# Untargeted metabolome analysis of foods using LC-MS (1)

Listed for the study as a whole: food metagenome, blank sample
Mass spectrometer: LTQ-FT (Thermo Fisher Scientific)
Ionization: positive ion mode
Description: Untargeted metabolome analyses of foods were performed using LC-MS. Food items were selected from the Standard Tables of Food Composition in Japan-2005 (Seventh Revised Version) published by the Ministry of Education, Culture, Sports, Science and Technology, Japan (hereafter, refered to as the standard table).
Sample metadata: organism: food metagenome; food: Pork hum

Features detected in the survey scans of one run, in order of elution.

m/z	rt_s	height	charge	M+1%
539.313	5339	1.4e4	-	-
388.305	5342	3.3e4	-	-
1061.660	5342	2.8e4	-	-
1089.691	5342	1.9e4	-	-
892.538	5346	3.5e4	-	-
1066.118	5346	1.9e4	-	-
520.463	5346	1.6e4	-	-
520.190	5346	1.3e4	-	-
521.276	5346	1.3e4	-	-
558.295	5355	3.3e4	-	-
846.065	5355	1.3e4	-	-
513.462	5358	1.0e5	1	34
277.216	5358	7.9e4	1	24
432.192	5358	1.8e4	-	-
548.298	5358	1.4e4	-	-
804.486	5362	1.7e4	-	-
299.258	5366	1.2e5	1	19
281.247	5366	4.9e4	-	-
506.323	5381	1.7e4	-	-
954.540	5385	4.8e4	1	51
968.556	5385	4.3e4	1	49
332.279	5385	1.7e4	-	-
546.359	5385	1.3e4	-	-
1050.573	5387	1.3e5	1	61
937.510	5387	7.4e4	1	58
445.316	5387	3.1e4	1	26
960.501	5387	2.4e4	-	-
539.477	5387	2.3e4	1	43
975.468	5387	2.2e4	-	-
716.525	5387	1.6e4	-	-
957.628	5401	1.1e5	1	55
572.298	5401	8.6e4	1	28
760.464	5401	1.5e4	-	-
808.575	5407	1.4e4	-	-
300.261	5407	1.3e4	-	-
721.483	5407	1.3e4	-	-
847.567	5410	1.9e4	-	-
1009.594	5413	2.1e4	-	-
848.564	5415	1.1e5	1	48
846.549	5415	4.3e4	1	53
732.516	5418	2.3e5	1	45
814.558	5418	1.2e5	1	61
752.539	5418	3.5e4	1	49
796.551	5418	2.3e4	-	-
460.278	5418	1.7e4	-	-
480.165	5418	1.3e4	-	-
438.235	5421	4.5e4	-	-
964.820	5421	3.4e4	-	-
752.543	5421	3.1e4	1	57
747.087	5421	2.9e4	-	-
673.217	5421	2.3e4	-	-
438.172	5421	2.1e4	-	-
518.836	5421	1.7e4	-	-
874.504	5421	1.4e4	-	-
551.356	5425	8.3e4	1	31
1313.375	5425	4.0e4	-	-
962.233	5425	3.8e4	-	-
959.664	5425	3.4e4	-	-
561.192	5425	2.8e4	-	-
828.545	5425	2.7e4	-	-
516.971	5425	2.6e4	-	-
610.564	5425	2.5e4	-	-
1058.592	5425	2.4e4	-	-
860.528	5425	2.3e4	-	-
563.830	5425	2.1e4	-	-
614.738	5429	3.6e4	-	-
562.949	5429	3.3e4	-	-
828.539	5429	3.0e4	-	-
967.416	5429	2.9e4	-	-
517.715	5429	2.9e4	-	-
750.586	5429	2.6e4	-	-
748.641	5429	2.3e4	-	-
902.552	5429	2.0e4	-	-
438.190	5429	1.9e4	-	-
481.133	5429	1.9e4	-	-
842.521	5429	1.7e4	-	-
875.399	5429	1.7e4	1	50
810.531	5429	1.6e4	-	-
438.477	5429	1.5e4	-	-
782.429	5433	7.3e4	-	-
1121.181	5433	3.9e4	-	-
438.153	5433	1.4e4	-	-
677.017	5436	2.8e4	-	-
516.276	5436	1.7e4	-	-
897.572	5436	1.5e4	-	-
483.718	5439	1.8e4	-	-
808.575	5442	1.4e4	-	-
1120.686	5445	4.3e4	-	-
1059.600	5448	1.6e4	-	-
1034.583	5455	1.5e4	-	-
535.839	5459	1.9e4	-	-
967.413	5462	1.5e4	-	-
939.523	5471	1.6e4	-	-
603.292	5475	1.9e4	-	-
732.513	5480	1.6e4	-	-
570.355	5484	2.0e5	1	34
621.303	5484	4.9e4	1	36
277.216	5484	2.8e4	-	-
317.208	5484	1.8e4	-	-
295.226	5487	2.4e5	1	20
408.285	5487	2.7e4	-	-
337.273	5491	1.3e5	1	24
719.465	5494	1.3e4	-	-
343.266	5496	2.2e4	-	-
843.091	5496	1.7e4	-	-
377.266	5496	1.3e4	-	-
561.487	5500	2.3e4	-	-
617.512	5500	1.3e4	-	-
597.303	5504	5.6e4	1	33
273.242	5504	4.0e4	-	-
618.280	5504	2.4e4	1	60
255.231	5504	2.0e4	-	-
522.250	5504	1.8e4	-	-
579.292	5504	1.3e4	-	-
1060.612	5512	1.4e4	-	-
813.548	5512	1.2e4	-	-
324.206	5517	1.4e4	-	-
962.247	5517	1.3e4	-	-
877.607	5521	2.4e4	1	44
440.268	5521	1.5e4	-	-
1036.610	5524	2.9e4	1	49
812.544	5524	2.7e4	-	-
830.555	5524	2.0e4	1	56
945.632	5524	1.9e4	-	-
462.295	5524	1.5e4	-	-
553.371	5524	1.3e4	-	-
879.618	5527	2.2e5	1	50
750.201	5527	1.4e4	-	-
506.323	5530	6.5e4	1	29
279.232	5530	2.9e4	1	23
298.245	5533	2.4e4	-	-
1318.940	5533	1.9e4	1	97
517.716	5533	1.5e4	-	-
959.658	5536	2.1e4	-	-
901.600	5536	1.4e4	-	-
967.410	5536	1.3e4	-	-
788.502	5540	1.8e4	-	-
721.482	5546	1.5e4	-	-
508.435	5557	2.5e4	1	39
711.249	5564	2.5e4	-	-
345.139	5568	3.1e4	-	-
512.272	5568	3.1e4	-	-
367.121	5568	2.9e4	-	-
535.837	5581	7.7e4	-	-
903.616	5592	2.3e4	-	-
547.360	5592	1.4e4	-	-
468.307	5595	5.2e4	1	24
535.837	5601	4.4e4	-	-
809.452	5604	1.7e4	-	-
931.616	5607	3.2e4	-	-
854.559	5607	2.0e4	-	-
1390.931	5611	9.4e4	1	73
480.344	5611	6.3e4	1	28
546.355	5611	4.9e4	-	-
508.340	5611	3.3e4	1	32
872.567	5611	2.5e4	1	43
983.649	5611	2.3e4	-	-
464.245	5611	2.2e4	-	-
542.291	5611	2.2e4	-	-
750.199	5611	2.1e4	-	-
279.159	5611	1.8e4	-	-
613.800	5611	1.5e4	-	-
577.371	5614	3.9e4	1	46
982.663	5614	3.2e4	-	-
562.948	5614	2.5e4	-	-
747.091	5614	2.0e4	-	-
614.737	5617	3.1e4	-	-
760.549	5617	3.0e4	-	-
776.598	5617	2.9e4	-	-
964.822	5617	2.6e4	-	-
612.644	5617	2.5e4	-	-
562.070	5617	2.3e4	-	-
967.416	5617	2.0e4	-	-
1186.218	5617	1.8e4	-	-
954.087	5617	1.5e4	-	-
810.540	5617	1.4e4	-	-
886.540	5617	1.4e4	-	-
777.590	5617	1.3e4	-	-
575.466	5621	4.0e4	-	-
843.092	5621	3.1e4	-	-
486.295	5621	2.0e4	-	-
516.971	5621	1.8e4	-	-
677.018	5621	1.7e4	-	-
563.832	5621	1.7e4	-	-
279.232	5624	1.4e5	1	22
593.477	5624	8.8e4	1	37
338.269	5624	8.4e4	1	16
808.445	5624	4.1e4	-	-
813.467	5624	3.3e4	-	-
840.577	5624	1.7e4	-	-
836.602	5628	5.4e4	-	-
390.321	5628	2.3e4	-	-
395.276	5628	2.2e4	-	-
486.353	5628	2.1e4	-	-
646.392	5628	2.0e4	-	-
373.294	5631	3.4e4	-	-
414.321	5631	3.2e4	-	-
745.038	5631	2.2e4	-	-
512.269	5631	1.5e4	-	-
535.837	5634	4.3e4	-	-
959.681	5636	1.7e4	-	-
962.238	5639	2.2e4	-	-
609.527	5639	1.4e4	-	-
816.569	5646	3.0e4	1	46
384.311	5648	2.3e4	-	-
1084.612	5648	1.7e4	-	-
624.169	5659	3.5e4	-	-
353.268	5662	1.0e5	1	27
625.177	5662	6.5e4	1	49
629.174	5662	3.1e4	1	36
1146.814	5662	3.0e4	-	-
628.174	5662	2.6e4	-	-
335.258	5665	4.3e4	-	-
299.258	5665	2.4e4	-	-
375.250	5665	2.2e4	-	-
548.298	5665	1.9e4	-	-
281.247	5665	1.7e4	-	-
421.316	5668	4.9e4	1	28
403.305	5668	2.2e4	-	-
788.499	5668	1.4e4	-	-
1147.821	5672	1.5e4	-	-
529.388	5680	4.1e4	1	34
830.557	5686	2.1e4	-	-
721.464	5689	6.4e4	1	40
611.467	5689	2.9e4	1	42
629.477	5691	1.1e5	1	42
647.488	5691	9.2e4	1	41
700.535	5691	8.6e4	1	44
796.566	5691	7.9e4	1	49
547.397	5691	2.5e4	1	34
489.357	5693	2.6e4	1	32
705.489	5696	1.6e5	1	46
714.554	5696	5.2e4	1	43
989.609	5712	1.3e4	-	-
353.268	5718	1.4e5	1	24
384.310	5718	4.4e4	1	25
301.273	5718	3.3e4	1	23
375.250	5720	3.0e4	1	27
715.562	5724	1.9e4	-	-
335.258	5727	3.5e4	1	21
638.329	5727	1.9e4	1	34
412.306	5730	1.7e4	-	-
964.822	5734	1.4e4	-	-
621.303	5739	6.9e4	1	35
792.539	5739	1.6e4	-	-
562.950	5739	1.5e4	-	-
1148.836	5743	1.8e4	1	70
367.120	5751	2.6e4	-	-
345.139	5751	2.1e4	-	-
810.464	5751	1.6e4	-	-
843.094	5756	1.7e4	-	-
695.343	5756	1.3e4	-	-
792.528	5759	1.8e4	-	-
1040.624	5759	1.3e4	-	-
283.263	5763	5.2e4	1	23
533.358	5763	3.2e4	1	30
359.261	5763	2.7e4	-	-
339.289	5763	2.3e4	1	27
750.203	5763	1.3e4	-	-
488.311	5769	1.5e4	-	-
544.305	5775	1.3e4	-	-
931.650	5780	1.3e5	1	48
299.258	5780	3.6e4	-	-
1148.827	5780	1.8e4	1	68
447.331	5782	5.7e4	1	25
996.605	5782	2.0e4	1	66
1086.624	5784	4.6e4	1	65
532.340	5784	1.4e4	-	-
778.611	5784	1.3e4	-	-
489.356	5784	1.3e4	-	-
429.320	5788	3.3e4	1	26
638.434	5791	1.5e4	-	-
545.382	5794	1.3e4	-	-
542.406	5797	1.5e4	-	-
790.521	5799	1.8e5	-	-
719.449	5799	3.2e4	-	-
716.527	5803	2.0e4	1	49
1146.813	5803	1.5e4	1	79
794.552	5805	4.6e4	1	49
929.637	5805	3.3e4	1	56
645.472	5805	2.3e4	1	40
952.575	5805	1.6e4	1	65
713.544	5808	1.7e4	-	-
563.393	5808	1.2e4	-	-
484.436	5811	2.9e4	1	43
487.301	5811	1.8e4	-	-
425.214	5811	1.7e4	-	-
720.455	5811	1.4e4	-	-
403.232	5816	5.7e4	1	22
663.491	5816	1.9e4	1	41
964.820	5816	1.5e4	-	-
464.313	5823	1.3e5	1	27
327.271	5826	1.1e5	1	20
510.452	5826	1.5e4	1	36
639.555	5830	1.6e4	-	-
820.600	5833	1.6e4	1	34
345.282	5839	2.2e4	1	26
653.527	5839	1.5e4	1	53
438.342	5842	1.3e4	1	29
559.373	5847	1.7e4	1	42
355.284	5847	1.3e4	-	-
776.580	5850	1.4e4	-	-
643.284	5854	1.5e4	1	39
533.334	5854	1.4e4	-	-
562.949	5854	1.3e4	-	-
299.258	5858	4.5e4	-	-
603.292	5861	9.3e4	1	28
506.253	5861	7.5e4	1	31
559.281	5861	3.1e4	-	-
520.269	5864	1.3e5	1	35
602.286	5864	1.0e5	-	-
573.295	5864	9.4e4	1	40
489.227	5864	7.7e4	1	31
534.285	5864	2.4e4	1	36
576.296	5864	1.4e4	-	-
452.313	5867	2.9e4	-	-
590.312	5867	1.5e4	-	-
711.252	5867	1.4e4	-	-
367.121	5870	1.5e4	-	-
732.551	5872	2.1e4	-	-
535.837	5875	2.5e4	-	-
843.097	5875	1.7e4	-	-
512.274	5875	1.6e4	-	-
324.289	5888	1.2e5	1	23
541.493	5888	1.5e4	-	-
688.522	5891	2.3e4	1	43
228.232	5891	1.6e4	-	-
701.464	5895	1.7e4	-	-
702.530	5898	1.3e4	-	-
653.584	5901	1.4e4	-	-
340.284	5904	2.4e5	1	22
299.258	5904	5.9e4	1	19
597.507	5904	4.4e4	1	44
794.557	5904	1.9e4	-	-
281.247	5904	1.3e4	-	-
611.540	5904	1.3e4	-	-
445.120	5910	2.8e4	1	42
652.570	5910	2.4e4	-	-
644.496	5910	2.3e4	-	-
463.130	5912	1.5e4	-	-
623.541	5920	1.3e4	-	-
623.546	5924	1.4e4	-	-
1058.595	5926	2.4e4	-	-
614.484	5926	1.7e4	-	-
253.216	5926	1.4e4	-	-
600.467	5934	2.6e4	1	40
570.458	5941	1.5e4	-	-
632.392	5941	1.4e4	-	-
527.356	5943	1.9e4	1	33
403.305	5948	2.2e4	-	-
687.480	5948	1.7e4	-	-
673.559	5950	2.3e4	-	-
556.443	5954	3.5e4	1	31
379.284	5954	1.9e4	-	-
539.416	5954	1.3e4	-	-
663.526	5962	2.1e4	-	-
649.556	5966	5.9e4	1	51
355.284	5966	5.8e4	1	22
337.273	5966	1.6e4	-	-
961.839	5966	1.5e4	1	83
843.081	5970	2.0e4	-	-
512.415	5976	2.6e4	1	39
747.514	5983	1.8e4	1	50
671.342	5988	3.4e4	1	43
776.515	5988	1.4e4	-	-
468.390	5994	1.7e4	-	-
482.407	5994	1.2e4	-	-
732.499	5997	1.3e4	-	-
937.860	6001	3.3e4	1	78
644.590	6003	3.1e4	-	-
885.790	6003	1.5e4	1	57
666.604	6005	8.8e4	1	54
653.581	6005	2.6e4	1	53
253.085	6005	1.7e4	-	-
702.540	6008	1.2e5	-	-
707.498	6008	8.4e4	1	49
629.477	6008	7.5e4	1	47
254.248	6008	4.2e4	-	-
858.068	6008	3.0e4	2	58
424.363	6008	2.7e4	-	-
525.377	6008	2.4e4	-	-
754.572	6008	2.3e4	-	-
611.471	6008	2.2e4	1	41
667.505	6008	2.1e4	-	-
685.520	6008	2.0e4	-	-
725.989	6008	1.9e4	-	-
757.966	6008	1.7e4	-	-
1102.811	6008	1.4e4	-	-
790.521	6011	1.5e5	-	-
647.487	6011	1.3e5	1	41
547.396	6011	7.6e4	1	30
769.500	6011	4.8e4	-	-
836.052	6011	4.2e4	-	-
663.445	6011	3.7e4	-	-
565.409	6011	3.3e4	1	42
683.508	6011	3.2e4	-	-
438.377	6011	2.5e4	-	-
970.618	6011	2.5e4	-	-
798.597	6011	2.5e4	-	-
771.989	6011	2.4e4	-	-
